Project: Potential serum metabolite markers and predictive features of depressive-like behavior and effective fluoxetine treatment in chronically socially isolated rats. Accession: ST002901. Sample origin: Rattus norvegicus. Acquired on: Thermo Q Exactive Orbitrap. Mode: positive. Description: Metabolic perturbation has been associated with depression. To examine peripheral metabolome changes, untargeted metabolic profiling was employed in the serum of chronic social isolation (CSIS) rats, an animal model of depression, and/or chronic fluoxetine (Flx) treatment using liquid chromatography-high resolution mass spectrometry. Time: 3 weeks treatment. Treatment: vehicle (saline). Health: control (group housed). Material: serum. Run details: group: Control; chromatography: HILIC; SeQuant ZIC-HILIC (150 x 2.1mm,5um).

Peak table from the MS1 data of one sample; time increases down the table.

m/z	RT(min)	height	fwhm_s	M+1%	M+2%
83.0561	13.84	1.6e5	27	-	-
102.1275	13.84	1.5e5	961	-	-
83.0650	13.84	1.2e5	17	-	-
60.0809	13.84	8.1e4	132	-	-
174.1274	13.84	6.5e4	168	-	-
230.2111	13.84	2.9e4	17	-	-
137.0707	13.84	2.9e4	90	-	-
83.0426	13.84	2.4e4	60	-	-
605.1806	13.89	5.5e5	20	-	-
502.2871	13.89	4.7e5	10	-	-
258.1319	13.89	3.1e5	20	-	-
187.1437	13.89	2.8e5	13	-	-
258.0795	13.89	2.0e5	13	-	-
442.6353	13.89	1.4e5	17	-	-
141.1019	13.89	9.2e4	23	-	-
810.5972	13.89	7.2e4	66	-	-
222.0214	13.89	7.1e4	17	-	-
281.0878	13.89	6.4e4	17	-	-
192.1015	13.89	4.3e4	129	-	-
96.0572	13.89	3.6e4	40	-	-
122.0598	13.89	3.5e4	99	-	-
242.1022	13.89	3.3e4	184	-	-
170.0809	13.89	2.8e4	126	-	-
794.2949	13.95	1.6e6	13	26	-
124.9993	13.95	9.4e5	17	-	-
64.5263	13.95	6.9e5	17	-	-
665.7441	13.95	6.8e5	13	-	-
166.0259	13.95	3.7e5	17	-	-
140.0104	13.95	3.4e5	17	-	-
553.1670	13.95	3.2e5	17	17	-
98.9841	13.95	2.9e5	13	-	-
358.0339	13.95	1.3e5	20	-	-
71.0722	13.95	1.3e5	17	-	-
443.5870	13.95	1.2e5	20	-	-
358.1121	13.95	1.2e5	17	-	-
70.0216	13.95	8.6e4	20	-	-
64.7771	13.95	7.6e4	17	-	-
166.0614	13.95	6.3e4	13	-	-
83.0740	13.95	3.4e4	56	-	-
296.0649	14.00	1.4e6	23	7	7
